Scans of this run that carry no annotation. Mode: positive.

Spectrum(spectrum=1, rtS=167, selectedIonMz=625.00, peaks=[(83.0856, 3), (84.9601, 4), (91.0541, 3), (96.0444, 5), (100.1124, 3), (112.1121, 15), (114.0912, 6), (128.0695, 3), (138.0552, 8), (157.0508, 3), (201.0470, 4), (204.9807, 3), (214.1441, 11), (215.0530, 3), (217.1038, 3), (227.1751, 5), (228.1626, 3), (232.1539, 4), (244.1546, 3), (249.1584, 4), (261.1311, 100), (261.2950, 3), (262.1350, 12), (263.1368, 3), (273.0945, 11), (275.1099, 16), (277.0977, 3), (279.0945, 5), (281.1476, 5), (340.0412, 4), (352.1843, 8), (357.2863, 3), (388.1956, 4), (393.2469, 4), (578.2436, 6), (596.2532, 6)])

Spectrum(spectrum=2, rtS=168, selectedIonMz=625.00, peaks=[(83.0861, 3), (84.9599, 4), (91.0544, 3), (96.0451, 5), (100.1126, 3), (112.1123, 12), (114.0911, 7), (128.0701, 3), (132.0646, 2), (138.0555, 8), (157.0495, 3), (201.0467, 4), (204.9814, 3), (214.1436, 9), (215.0527, 2), (217.1029, 4), (227.1756, 3), (232.1542, 4), (244.1544, 3), (249.1580, 3), (261.1310, 100), (261.2948, 3), (262.1344, 12), (263.1367, 3), (273.0939, 12), (275.1104, 20), (277.0962, 3), (279.0931, 4), (281.1476, 5), (340.0405, 4), (352.1840, 8), (357.2853, 3), (388.1973, 5), (393.2475, 4), (578.2441, 8), (596.2541, 8)])

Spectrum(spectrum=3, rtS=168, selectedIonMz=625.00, peaks=[(84.9601, 3), (91.0546, 3), (96.0442, 5), (100.1125, 2), (112.1119, 10), (114.0916, 6), (128.0704, 3), (138.0550, 6), (157.0504, 3), (201.0469, 4), (204.9818, 2), (214.1434, 9), (215.0530, 2), (217.1039, 5), (227.1750, 2), (232.1537, 4), (244.1553, 3), (261.1308, 100), (261.2946, 3), (262.1345, 12), (263.1361, 2), (265.1910, 2), (273.0936, 14), (275.1096, 24), (276.1136, 3), (277.0992, 3), (279.0939, 4), (281.1465, 4), (340.0402, 4), (352.1840, 6), (357.2859, 3), (388.1966, 5), (393.2469, 4), (578.2427, 8), (596.2539, 9), (597.2569, 2)])

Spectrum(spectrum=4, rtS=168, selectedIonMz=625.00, peaks=[(84.9602, 3), (91.0544, 3), (96.0447, 5), (99.0078, 2), (100.1129, 3), (112.1123, 9), (114.0917, 6), (128.0684, 2), (138.0550, 4), (157.0499, 3), (178.1227, 3), (201.0473, 3), (214.1435, 10), (215.0538, 2), (217.1051, 5), (232.1543, 4), (244.1549, 3), (261.1312, 100), (261.2950, 3), (262.1347, 12), (263.1367, 2), (273.0946, 14), (275.1105, 31), (276.1131, 3), (277.0969, 3), (279.0944, 4), (281.1472, 4), (340.0410, 4), (352.1841, 4), (357.2871, 3), (388.1963, 5), (393.2455, 3), (578.2440, 10), (579.2470, 2), (596.2542, 10), (597.2604, 3)])

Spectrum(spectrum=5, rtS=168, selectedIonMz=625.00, peaks=[(84.9600, 3), (91.0545, 3), (96.0450, 4), (99.0084, 2), (100.1124, 3), (112.1125, 8), (114.0915, 5), (138.0554, 3), (157.0506, 3), (178.1234, 2), (201.0469, 3), (214.1437, 10), (215.0533, 2), (217.1049, 5), (232.1552, 5), (244.1550, 3), (261.1315, 100), (261.2951, 3), (262.1347, 12), (263.1373, 2), (265.1921, 2), (273.0948, 14), (275.1106, 29), (276.1136, 3), (277.0974, 3), (279.0933, 3), (281.1478, 4), (340.0406, 4), (357.2867, 2), (388.1971, 5), (393.2461, 4), (435.2963, 2), (578.2439, 11), (579.2473, 3), (596.2552, 11), (597.2572, 3)])

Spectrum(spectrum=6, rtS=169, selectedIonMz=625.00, peaks=[(84.9603, 3), (91.0544, 3), (96.0446, 4), (99.0077, 2), (100.1128, 2), (112.1120, 6), (114.0917, 4), (132.0659, 2), (138.0560, 2), (157.0509, 3), (178.1227, 2), (201.0473, 3), (204.9816, 2), (214.1439, 11), (217.1044, 4), (232.1540, 5), (244.1553, 2), (261.1313, 100), (261.2950, 4), (262.1348, 13), (263.1353, 2), (273.0947, 12), (275.1107, 22), (276.1132, 2), (277.0988, 3), (279.0946, 3), (281.1473, 4), (305.1556, 2), (340.0396, 4), (388.1953, 5), (393.2464, 4), (435.2962, 2), (578.2436, 12), (579.2478, 3), (596.2548, 13), (597.2578, 3)])

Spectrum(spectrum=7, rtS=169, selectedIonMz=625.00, peaks=[(84.0809, 2), (84.9598, 2), (91.0542, 3), (96.0445, 4), (100.1128, 2), (108.0449, 2), (112.1122, 6), (114.0914, 4), (132.0656, 2), (138.0556, 2), (157.0495, 2), (178.1230, 2), (201.0473, 3), (214.1438, 11), (217.1041, 3), (232.1551, 4), (244.1557, 2), (261.1310, 100), (261.2946, 4), (262.1344, 12), (263.1366, 2), (265.1900, 2), (273.0941, 9), (275.1101, 13), (277.0987, 3), (279.0935, 3), (281.1473, 3), (340.0401, 4), (388.1964, 5), (393.2465, 4), (406.2061, 2), (435.2971, 2), (578.2437, 13), (579.2466, 3), (596.2540, 13), (597.2584, 3)])

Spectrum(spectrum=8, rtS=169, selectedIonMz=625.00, peaks=[(84.9599, 2), (91.0544, 3), (96.0449, 4), (100.1128, 2), (108.0453, 2), (112.1123, 6), (114.0918, 4), (128.0703, 2), (132.0662, 2), (138.0555, 2), (157.0502, 2), (178.1230, 2), (201.0466, 2), (214.1435, 11), (217.1034, 2), (232.1541, 5), (244.1543, 2), (261.1309, 100), (261.2945, 4), (262.1346, 13), (263.1353, 2), (265.1913, 2), (273.0947, 6), (275.1104, 6), (277.0972, 3), (279.0941, 3), (281.1469, 3), (340.0401, 4), (388.1960, 6), (393.2462, 4), (406.2053, 2), (435.2969, 2), (578.2432, 12), (579.2467, 3), (596.2535, 12), (597.2580, 3)])

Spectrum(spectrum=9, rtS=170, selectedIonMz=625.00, peaks=[(84.9597, 2), (91.0544, 3), (96.0447, 4), (97.0295, 2), (100.1123, 2), (108.0448, 1), (112.1122, 5), (114.0916, 3), (132.0652, 1), (157.0495, 2), (178.1235, 2), (201.0468, 2), (204.9807, 2), (214.1437, 10), (232.1540, 4), (244.1536, 2), (261.1312, 100), (261.2948, 4), (262.1349, 13), (263.1362, 2), (265.1903, 2), (273.0943, 4), (275.1093, 2), (277.0972, 3), (279.0941, 2), (281.1468, 3), (323.1105, 2), (340.0393, 4), (388.1956, 5), (393.2467, 3), (406.2072, 2), (435.2966, 1), (578.2429, 10), (579.2477, 3), (596.2545, 10), (597.2584, 3)])

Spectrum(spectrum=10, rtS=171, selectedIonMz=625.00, peaks=[(69.0444, 2), (84.9604, 3), (91.0545, 2), (96.0449, 6), (100.1123, 2), (108.0448, 2), (112.1120, 6), (114.0913, 6), (128.0685, 2), (138.0544, 2), (143.0772, 2), (144.0800, 2), (149.0242, 2), (178.1232, 2), (201.0475, 3), (204.9810, 3), (214.1436, 13), (215.0532, 3), (232.1542, 4), (244.1542, 2), (261.1311, 100), (261.2948, 4), (262.1344, 12), (263.1361, 2), (265.1911, 3), (273.0947, 7), (277.0967, 3), (279.0939, 3), (281.1482, 7), (323.1112, 2), (340.0403, 4), (388.1966, 9), (393.2461, 6), (406.2079, 3), (578.2437, 6), (596.2548, 5)])

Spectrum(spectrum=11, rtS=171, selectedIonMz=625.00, peaks=[(69.0448, 5), (84.9602, 5), (91.0541, 3), (96.0449, 11), (108.0450, 4), (112.1120, 12), (114.0914, 11), (121.0295, 3), (128.0693, 4), (132.0667, 4), (138.0547, 4), (144.0811, 5), (149.0249, 4), (157.0501, 4), (178.1227, 4), (201.0469, 6), (204.9808, 5), (214.1440, 25), (215.0528, 6), (226.1454, 3), (231.1205, 4), (232.1544, 7), (244.1554, 4), (261.1310, 100), (262.1350, 12), (265.1906, 5), (273.0945, 13), (279.0943, 6), (281.1472, 15), (323.1095, 4), (340.0401, 9), (388.1964, 16), (393.2471, 11), (406.2062, 6), (578.2439, 8), (596.2559, 7)])

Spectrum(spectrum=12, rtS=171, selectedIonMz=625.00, peaks=[(69.0447, 12), (83.0860, 9), (84.9597, 9), (91.0548, 7), (96.0445, 25), (107.0498, 7), (108.0448, 10), (112.1124, 25), (114.0911, 26), (121.0280, 7), (128.0696, 8), (132.0653, 8), (138.0557, 12), (144.0805, 8), (178.1230, 10), (201.0468, 11), (204.9815, 13), (214.1440, 48), (215.0524, 9), (231.1193, 9), (232.1544, 12), (244.1549, 8), (261.1309, 100), (262.1350, 13), (265.1910, 10), (273.0942, 24), (279.0938, 13), (280.1634, 7), (281.1470, 36), (323.1092, 11), (340.0407, 17), (388.1960, 33), (393.2465, 28), (406.2058, 11), (578.2428, 12), (596.2529, 10)])

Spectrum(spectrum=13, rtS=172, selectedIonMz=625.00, peaks=[(69.0446, 25), (83.0860, 18), (84.9598, 22), (91.0546, 18), (96.0447, 68), (108.0459, 22), (112.1122, 58), (114.0914, 63), (126.0559, 20), (128.0702, 18), (138.0553, 26), (149.0238, 18), (152.0690, 17), (178.1232, 21), (201.0468, 33), (204.9805, 28), (214.1439, 94), (225.1606, 19), (226.1443, 18), (231.1205, 24), (232.1543, 23), (244.1541, 22), (261.1308, 100), (265.1915, 24), (273.0943, 48), (279.0936, 31), (280.1617, 17), (281.1474, 91), (323.1100, 30), (340.0410, 36), (366.1992, 17), (388.1964, 69), (393.2466, 66), (406.2078, 22), (436.2527, 16), (578.2442, 18)])

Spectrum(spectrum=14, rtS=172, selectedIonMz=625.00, peaks=[(69.0451, 25), (83.0854, 17), (84.9598, 21), (91.0547, 16), (95.0598, 20), (96.0448, 70), (108.0444, 24), (112.1122, 64), (114.0916, 65), (121.0296, 16), (125.0706, 22), (126.0548, 16), (132.0660, 19), (138.0553, 29), (143.0791, 26), (149.0236, 18), (178.1233, 26), (201.0461, 30), (204.9803, 28), (214.1438, 75), (225.1597, 25), (226.1443, 23), (231.1204, 23), (232.1545, 19), (244.1547, 24), (261.1307, 45), (265.1908, 23), (273.0956, 42), (279.0935, 30), (280.1628, 21), (281.1478, 100), (323.1108, 36), (340.0403, 28), (388.1965, 58), (393.2467, 79), (436.2544, 26)])

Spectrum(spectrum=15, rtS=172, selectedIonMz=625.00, peaks=[(69.0444, 17), (83.0855, 15), (84.9595, 18), (95.0596, 16), (96.0445, 59), (108.0450, 18), (112.1120, 52), (114.0914, 61), (115.0539, 15), (125.0708, 28), (126.0563, 15), (128.0692, 15), (138.0553, 27), (143.0805, 31), (149.0237, 15), (152.0694, 16), (158.0953, 16), (178.1226, 20), (201.0472, 25), (204.9814, 29), (214.1438, 52), (225.1598, 29), (226.1440, 21), (231.1211, 20), (244.1546, 18), (261.1298, 22), (265.1914, 19), (273.0947, 38), (279.0932, 27), (280.1622, 18), (281.1473, 100), (323.1096, 31), (340.0404, 21), (388.1962, 34), (393.2468, 76), (436.2538, 28)])

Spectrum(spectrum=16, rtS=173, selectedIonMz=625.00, peaks=[(81.0450, 15), (83.0858, 14), (84.9599, 18), (91.0546, 13), (95.0600, 17), (96.0444, 56), (107.0500, 13), (108.0450, 13), (112.1124, 48), (114.0914, 58), (125.0708, 27), (138.0554, 27), (143.0787, 28), (149.0235, 14), (158.0953, 16), (178.1225, 14), (201.0469, 21), (204.9809, 28), (214.1434, 34), (225.1599, 32), (226.1447, 22), (231.1193, 18), (244.1546, 16), (261.1302, 14), (265.1900, 13), (273.0942, 30), (279.0928, 22), (281.1469, 100), (282.1517, 15), (304.1382, 15), (323.1103, 30), (340.0407, 14), (388.1968, 25), (393.2464, 62), (394.2498, 14), (436.2530, 23)])

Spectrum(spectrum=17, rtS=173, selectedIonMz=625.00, peaks=[(81.0439, 10), (83.0859, 10), (84.9599, 13), (95.0607, 13), (96.0447, 45), (107.0508, 11), (112.1119, 34), (114.0917, 53), (115.0543, 10), (125.0703, 16), (126.0548, 10), (138.0549, 21), (143.0780, 23), (149.0237, 11), (153.1003, 10), (158.0957, 17), (178.1225, 13), (201.0474, 18), (204.9806, 27), (214.1436, 19), (225.1596, 23), (226.1441, 17), (231.1207, 16), (244.1541, 11), (265.1907, 10), (273.0943, 22), (279.0951, 19), (281.1474, 100), (282.1514, 15), (304.1368, 10), (323.1101, 22), (340.0392, 10), (388.1971, 13), (393.2464, 57), (394.2494, 11), (436.2544, 14)])

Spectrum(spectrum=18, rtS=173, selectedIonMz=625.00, peaks=[(84.9602, 9), (91.0546, 8), (95.0596, 8), (96.0449, 36), (107.0501, 9), (112.1121, 29), (114.0916, 48), (115.0532, 10), (121.0285, 9), (125.0715, 11), (138.0556, 18), (143.0767, 17), (149.0229, 9), (152.0707, 8), (153.0998, 9), (158.0960, 17), (160.9908, 8), (178.1227, 11), (193.9665, 7), (201.0471, 14), (204.9809, 30), (214.1444, 14), (225.1606, 13), (226.1446, 14), (231.1201, 14), (244.1537, 8), (273.0941, 16), (279.0942, 13), (281.1475, 100), (282.1507, 13), (297.1135, 8), (304.1371, 9), (323.1096, 21), (388.1983, 9), (393.2464, 48), (394.2506, 9)])

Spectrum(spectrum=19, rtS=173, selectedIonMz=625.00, peaks=[(84.9598, 9), (91.0544, 8), (96.0445, 33), (107.0514, 8), (112.1120, 26), (114.0916, 45), (115.0539, 9), (121.0287, 10), (125.0711, 7), (126.0554, 7), (138.0550, 15), (143.0760, 16), (149.0233, 9), (152.0697, 7), (153.0994, 9), (158.0959, 22), (160.9907, 11), (178.1230, 10), (193.9665, 9), (201.0467, 12), (204.9811, 38), (214.1439, 12), (226.1444, 12), (231.1203, 12), (244.1542, 9), (273.0943, 17), (279.0942, 16), (281.1473, 100), (282.1509, 15), (297.1133, 7), (304.1381, 10), (323.1098, 23), (344.1685, 7), (371.0082, 8), (393.2467, 50), (394.2492, 8)])

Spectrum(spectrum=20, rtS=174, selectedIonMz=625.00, peaks=[(83.0858, 8), (84.9598, 9), (91.0545, 10), (96.0446, 39), (107.0498, 11), (112.1122, 33), (114.0915, 47), (115.0542, 14), (121.0288, 16), (126.0546, 8), (138.0549, 12), (143.0750, 18), (149.0238, 11), (152.0702, 9), (153.0998, 9), (158.0960, 31), (160.9910, 16), (178.1233, 11), (190.1234, 9), (193.9663, 16), (201.0464, 14), (204.9809, 62), (214.1428, 14), (226.1438, 10), (231.1202, 14), (244.1550, 10), (273.0941, 18), (279.0944, 17), (281.1471, 100), (282.1497, 13), (304.1373, 12), (323.1098, 36), (344.1717, 9), (371.0073, 15), (393.2461, 60), (394.2492, 10)])

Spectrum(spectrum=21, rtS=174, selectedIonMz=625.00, peaks=[(84.9603, 12), (91.0549, 13), (96.0446, 55), (112.1125, 41), (114.0917, 47), (115.0538, 17), (121.0290, 22), (126.0553, 12), (138.0552, 16), (143.0742, 25), (149.0242, 16), (158.0961, 51), (160.9913, 23), (178.1233, 15), (190.1231, 14), (193.9664, 24), (201.0467, 19), (204.9811, 95), (209.0023, 11), (214.1443, 15), (231.1198, 15), (244.1543, 14), (273.0951, 29), (279.0941, 20), (281.1477, 100), (282.1505, 13), (304.1371, 15), (323.1104, 68), (339.0749, 13), (344.1703, 12), (352.9966, 12), (357.2869, 12), (371.0068, 22), (393.2467, 83), (394.2511, 18), (409.2409, 11)])

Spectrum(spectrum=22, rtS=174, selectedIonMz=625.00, peaks=[(91.0546, 14), (96.0446, 57), (112.1121, 43), (114.0915, 38), (115.0537, 20), (121.0287, 22), (126.0555, 12), (138.0559, 17), (143.0737, 23), (149.0236, 16), (152.0695, 12), (158.0965, 60), (160.9915, 24), (178.1233, 16), (190.1233, 20), (193.9660, 26), (201.0473, 19), (204.9808, 100), (214.1433, 15), (231.1198, 13), (244.1548, 13), (273.0951, 35), (279.0942, 21), (281.1477, 75), (293.0309, 14), (304.1361, 14), (319.1366, 12), (323.1098, 92), (324.1139, 15), (339.0759, 18), (344.1710, 13), (352.9971, 15), (357.2867, 16), (371.0070, 24), (393.2466, 90), (394.2493, 17)])

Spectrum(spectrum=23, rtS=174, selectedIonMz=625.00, peaks=[(84.9602, 14), (91.0542, 16), (96.0447, 73), (107.0505, 14), (112.1122, 47), (114.0913, 37), (115.0535, 25), (121.0288, 24), (126.0553, 13), (138.0548, 18), (143.0742, 29), (149.0237, 18), (152.0693, 14), (158.0963, 71), (160.9910, 23), (178.1227, 19), (190.1227, 24), (193.9659, 24), (201.0468, 21), (204.9806, 89), (214.1439, 18), (231.1196, 14), (244.1540, 16), (273.0944, 49), (279.0932, 22), (281.1468, 61), (304.1374, 16), (319.1355, 14), (323.1099, 96), (324.1134, 14), (339.0756, 17), (344.1715, 14), (357.2861, 13), (371.0072, 22), (393.2463, 100), (394.2492, 19)])

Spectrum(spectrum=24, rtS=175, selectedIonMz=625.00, peaks=[(84.9598, 14), (91.0549, 16), (96.0445, 92), (107.0505, 15), (112.1124, 48), (114.0921, 35), (115.0541, 28), (121.0285, 21), (126.0556, 14), (138.0555, 18), (143.0730, 27), (149.0230, 17), (149.0682, 13), (152.0697, 16), (157.0890, 13), (158.0959, 79), (160.9919, 17), (178.1227, 26), (190.1226, 29), (193.9672, 15), (201.0467, 23), (204.9811, 63), (214.1441, 22), (231.1205, 20), (244.1536, 15), (273.0945, 57), (279.0939, 23), (281.1474, 50), (304.1375, 17), (319.1355, 18), (323.1096, 69), (339.0753, 12), (344.1702, 14), (366.1996, 14), (393.2465, 100), (394.2502, 20)])

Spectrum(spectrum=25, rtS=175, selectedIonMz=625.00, peaks=[(77.0389, 11), (83.0857, 12), (84.9600, 12), (91.0545, 13), (96.0447, 100), (107.0500, 13), (112.1121, 39), (114.0919, 29), (115.0544, 27), (121.0291, 11), (126.0553, 11), (128.0668, 11), (138.0550, 17), (143.0739, 22), (149.0246, 13), (152.0697, 13), (157.0891, 11), (158.0966, 73), (178.1230, 24), (190.1227, 26), (201.0469, 19), (204.9810, 25), (214.1438, 18), (231.1202, 22), (244.1557, 13), (256.1536, 11), (273.0953, 50), (279.0951, 19), (281.1475, 38), (304.1370, 14), (319.1369, 16), (323.1107, 35), (344.1719, 13), (366.2003, 12), (393.2468, 78), (394.2490, 14)])

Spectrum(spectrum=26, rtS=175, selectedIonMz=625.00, peaks=[(77.0388, 9), (83.0855, 8), (84.9603, 11), (91.0543, 11), (96.0447, 100), (107.0502, 12), (112.1123, 31), (114.0919, 24), (115.0542, 22), (126.0547, 9), (138.0551, 14), (143.0730, 19), (149.0240, 10), (152.0701, 12), (157.0887, 9), (158.0965, 62), (159.0985, 9), (178.1227, 24), (190.1231, 22), (201.0469, 13), (204.9816, 10), (214.1435, 15), (231.1209, 22), (244.1543, 11), (256.1545, 10), (273.0949, 31), (279.0938, 13), (281.1471, 27), (294.1778, 8), (304.1368, 10), (319.1371, 13), (323.1100, 14), (344.1686, 9), (366.2003, 11), (393.2468, 63), (394.2504, 12)])

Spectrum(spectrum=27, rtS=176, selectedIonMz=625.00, peaks=[(77.0386, 9), (83.0853, 9), (84.9601, 12), (91.0541, 10), (96.0447, 100), (107.0508, 11), (112.1121, 31), (114.0917, 23), (115.0538, 25), (126.0558, 9), (133.0660, 8), (138.0550, 13), (143.0736, 24), (152.0706, 13), (157.0879, 8), (158.0965, 71), (159.1004, 8), (178.1231, 24), (190.1232, 22), (201.0471, 13), (214.1436, 13), (219.1504, 7), (231.1211, 22), (244.1540, 9), (256.1547, 9), (273.0947, 24), (279.0941, 14), (281.1476, 26), (293.1212, 8), (294.1787, 9), (304.1380, 12), (319.1359, 14), (344.1724, 8), (366.1988, 10), (393.2470, 61), (394.2509, 11)])

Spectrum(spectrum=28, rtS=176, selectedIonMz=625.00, peaks=[(83.0857, 11), (84.9598, 13), (91.0547, 11), (96.0447, 100), (107.0491, 11), (112.1125, 34), (114.0914, 25), (115.0541, 29), (126.0556, 8), (132.0653, 9), (138.0557, 16), (143.0727, 29), (152.0704, 18), (157.0889, 13), (158.0963, 90), (159.0992, 11), (178.1229, 22), (190.1232, 21), (201.0472, 14), (214.1440, 14), (219.1498, 10), (231.1207, 22), (244.1550, 9), (256.1547, 11), (273.0952, 20), (279.0937, 14), (281.1479, 31), (293.1205, 8), (294.1788, 11), (304.1385, 15), (319.1367, 19), (333.1163, 8), (344.1711, 10), (366.1999, 13), (393.2466, 66), (394.2499, 13)])

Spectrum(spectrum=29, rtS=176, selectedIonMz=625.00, peaks=[(77.0390, 8), (83.0861, 11), (84.9596, 13), (91.0545, 13), (96.0447, 70), (107.0494, 10), (112.1121, 32), (114.0920, 27), (115.0539, 30), (119.0588, 8), (137.0712, 10), (138.0553, 16), (143.0734, 31), (152.0701, 21), (157.0883, 13), (158.0966, 100), (159.1002, 12), (178.1233, 16), (190.1227, 14), (201.0473, 15), (214.1442, 12), (219.1500, 11), (222.1497, 11), (231.1202, 15), (244.1536, 10), (256.1549, 11), (273.0946, 15), (279.0934, 14), (281.1476, 28), (294.1788, 11), (304.1382, 14), (319.1364, 20), (344.1693, 8), (366.1994, 12), (393.2465, 63), (394.2493, 12)])

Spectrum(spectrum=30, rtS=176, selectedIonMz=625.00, peaks=[(83.0861, 10), (84.9604, 15), (91.0547, 12), (96.0446, 49), (105.0340, 8), (107.0502, 10), (112.1122, 30), (114.0914, 27), (115.0541, 28), (119.0604, 8), (137.0704, 12), (138.0555, 16), (143.0733, 31), (152.0705, 21), (157.0885, 12), (158.0964, 100), (159.0987, 11), (178.1228, 10), (190.1236, 9), (201.0468, 13), (214.1436, 10), (219.1497, 14), (222.1483, 17), (231.1211, 9), (244.1541, 9), (256.1541, 10), (273.0941, 14), (279.0944, 16), (281.1470, 30), (294.1786, 15), (304.1380, 15), (309.1148, 9), (319.1368, 20), (366.1989, 12), (393.2470, 60), (394.2503, 13)])

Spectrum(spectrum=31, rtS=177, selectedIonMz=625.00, peaks=[(77.0387, 11), (83.0855, 10), (84.9599, 18), (91.0544, 15), (96.0446, 40), (105.0339, 12), (112.1119, 41), (114.0913, 36), (115.0545, 29), (119.0579, 13), (137.0699, 12), (138.0551, 19), (143.0735, 30), (152.0701, 24), (157.0894, 14), (158.0962, 100), (159.1004, 13), (178.1224, 10), (201.0474, 17), (214.1433, 15), (219.1494, 19), (222.1488, 23), (244.1535, 11), (256.1543, 11), (273.0958, 17), (279.0925, 18), (281.1477, 45), (294.1784, 24), (295.1689, 11), (304.1374, 19), (309.1150, 11), (319.1357, 26), (333.1152, 11), (366.1995, 20), (393.2465, 76), (394.2494, 15)])

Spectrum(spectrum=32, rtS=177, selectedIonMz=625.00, peaks=[(77.0390, 15), (83.0855, 14), (84.9602, 23), (91.0545, 17), (96.0446, 35), (105.0341, 19), (107.0505, 18), (112.1122, 54), (114.0916, 48), (115.0536, 28), (121.0876, 14), (137.0690, 17), (138.0551, 27), (143.0734, 30), (152.0701, 28), (158.0963, 97), (201.0468, 20), (214.1443, 21), (219.1506, 24), (222.1496, 31), (244.1550, 16), (256.1541, 12), (273.0957, 19), (279.0935, 21), (281.1475, 60), (285.1819, 17), (294.1787, 39), (295.1716, 16), (304.1382, 26), (309.1159, 15), (319.1368, 37), (333.1158, 16), (345.1543, 12), (366.2002, 28), (393.2466, 100), (394.2491, 18)])

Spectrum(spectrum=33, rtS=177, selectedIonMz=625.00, peaks=[(77.0392, 16), (83.0853, 12), (84.9602, 24), (91.0546, 18), (96.0446, 24), (105.0338, 20), (107.0499, 16), (112.1122, 54), (114.0915, 50), (115.0548, 20), (138.0557, 31), (143.0739, 22), (152.0702, 28), (158.0963, 66), (201.0472, 20), (214.1440, 21), (219.1484, 17), (222.1490, 21), (244.1543, 13), (249.1599, 15), (256.1539, 12), (273.0947, 19), (275.1104, 12), (279.0938, 24), (281.1473, 66), (285.1812, 18), (294.1786, 39), (295.1688, 14), (304.1371, 27), (309.1150, 16), (319.1367, 40), (333.1165, 17), (345.1528, 12), (366.2000, 31), (393.2469, 100), (394.2480, 19)])

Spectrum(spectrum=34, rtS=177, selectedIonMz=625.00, peaks=[(77.0390, 18), (84.9600, 24), (91.0552, 19), (96.0446, 21), (105.0338, 23), (107.0485, 12), (112.1121, 57), (114.0914, 52), (115.0550, 19), (119.0508, 11), (138.0553, 31), (143.0738, 15), (149.0705, 13), (152.0692, 23), (158.0957, 41), (201.0466, 21), (214.1442, 19), (219.1490, 12), (222.1489, 13), (244.1531, 15), (249.1584, 14), (273.0949, 17), (275.1108, 14), (279.0944, 24), (281.1478, 71), (285.1798, 18), (294.1776, 32), (295.1687, 17), (304.1377, 29), (309.1160, 19), (319.1361, 42), (333.1155, 16), (366.1994, 40), (393.2462, 100), (394.2496, 18), (410.2261, 12)])

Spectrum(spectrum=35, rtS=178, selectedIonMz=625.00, peaks=[(77.0387, 18), (84.9600, 27), (91.0542, 17), (94.0652, 11), (95.0240, 13), (96.0447, 18), (105.0335, 27), (107.0496, 14), (112.1121, 61), (114.0918, 58), (115.0548, 16), (128.0690, 13), (138.0551, 35), (149.0700, 13), (152.0702, 23), (158.0964, 33), (201.0471, 23), (213.0887, 13), (214.1439, 21), (244.1539, 17), (273.0945, 17), (275.1093, 14), (279.0941, 24), (281.1473, 73), (282.1519, 12), (285.1808, 13), (294.1786, 24), (295.1666, 21), (304.1371, 33), (309.1165, 27), (319.1367, 48), (333.1164, 19), (345.1534, 12), (366.1998, 48), (393.2466, 100), (394.2495, 19)])

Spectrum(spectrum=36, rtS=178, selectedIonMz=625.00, peaks=[(77.0392, 17), (84.9598, 23), (91.0538, 16), (95.0241, 12), (96.0446, 17), (105.0332, 26), (107.0504, 17), (112.1120, 64), (114.0916, 63), (115.0543, 13), (120.0816, 12), (138.0553, 37), (149.0706, 16), (152.0700, 24), (158.0958, 22), (201.0475, 26), (213.0869, 17), (214.1433, 25), (244.1545, 16), (261.1303, 13), (273.0949, 17), (275.1093, 17), (279.0940, 30), (281.1472, 87), (294.1789, 19), (295.1660, 25), (304.1377, 39), (309.1151, 33), (319.1358, 48), (333.1158, 20), (345.1504, 13), (366.1988, 69), (367.2022, 12), (393.2462, 100), (394.2482, 22), (410.2254, 13)])

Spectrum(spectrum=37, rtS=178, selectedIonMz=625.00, peaks=[(77.0384, 19), (83.0860, 12), (84.9600, 23), (91.0540, 15), (95.0247, 14), (96.0446, 15), (105.0336, 27), (107.0506, 17), (112.1125, 66), (114.0912, 65), (120.0812, 11), (138.0553, 37), (149.0695, 13), (152.0693, 20), (158.0957, 14), (201.0470, 25), (213.0883, 18), (214.1436, 23), (244.1548, 16), (273.0942, 12), (275.1108, 17), (279.0935, 31), (281.1470, 98), (282.1510, 15), (294.1790, 13), (295.1649, 27), (304.1375, 43), (305.1498, 14), (309.1153, 43), (319.1359, 49), (333.1157, 23), (345.1525, 13), (366.1994, 85), (367.2010, 13), (393.2468, 100), (394.2496, 19)])

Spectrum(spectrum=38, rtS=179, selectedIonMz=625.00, peaks=[(77.0390, 13), (83.0860, 9), (84.9598, 14), (91.0548, 12), (95.0246, 14), (96.0449, 9), (105.0339, 19), (107.0503, 12), (112.1123, 43), (114.0915, 59), (128.0688, 10), (138.0551, 31), (147.0087, 9), (149.0692, 11), (152.0680, 13), (158.0968, 11), (201.0466, 15), (213.0883, 13), (214.1434, 18), (244.1539, 11), (275.1096, 11), (279.0944, 21), (281.1474, 100), (282.1510, 15), (294.1802, 9), (295.1653, 16), (304.1371, 29), (305.1517, 9), (309.1156, 27), (319.1364, 37), (333.1159, 18), (345.1513, 12), (366.1996, 68), (367.2007, 12), (393.2464, 67), (394.2499, 12)])

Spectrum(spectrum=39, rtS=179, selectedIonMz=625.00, peaks=[(77.0392, 9), (84.9600, 14), (91.0544, 9), (95.0242, 13), (105.0340, 17), (107.0503, 12), (112.1124, 38), (114.0917, 59), (128.0689, 7), (138.0556, 29), (149.0707, 9), (152.0677, 10), (158.0958, 8), (167.0846, 7), (201.0472, 13), (213.0895, 7), (214.1440, 16), (244.1535, 9), (261.1300, 8), (265.1894, 7), (275.1099, 11), (279.0939, 14), (281.1471, 100), (282.1521, 15), (295.1668, 10), (297.1142, 8), (304.1371, 26), (305.1564, 7), (309.1158, 15), (319.1364, 35), (333.1164, 16), (345.1521, 12), (366.2000, 51), (367.2030, 8), (393.2471, 53), (394.2490, 9)])

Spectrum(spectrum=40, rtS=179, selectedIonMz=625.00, peaks=[(77.0387, 9), (84.9600, 11), (91.0546, 9), (95.0242, 9), (105.0334, 12), (107.0493, 9), (112.1122, 31), (114.0915, 51), (115.0544, 6), (128.0713, 6), (138.0550, 25), (149.0694, 8), (152.0687, 9), (167.0829, 6), (169.0765, 6), (177.1013, 6), (201.0465, 11), (214.1442, 15), (244.1542, 7), (261.1312, 6), (265.1879, 6), (275.1098, 11), (279.0935, 12), (281.1470, 100), (282.1504, 14), (297.1127, 7), (304.1377, 24), (305.1519, 8), (309.1154, 7), (319.1363, 31), (333.1164, 16), (345.1514, 12), (366.1996, 40), (367.2027, 7), (393.2466, 46), (394.2493, 8)])

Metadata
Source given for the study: cover crops
Preparation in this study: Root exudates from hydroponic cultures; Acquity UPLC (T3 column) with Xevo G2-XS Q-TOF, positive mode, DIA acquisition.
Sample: method: UPLC T3 column, positive mode, Q-TOF DIA; material: root exudate; setting: hydroponic
Dataset: CoverCrop RootExudates LCMS/MS DIA
Tags: cover crops, root exudates
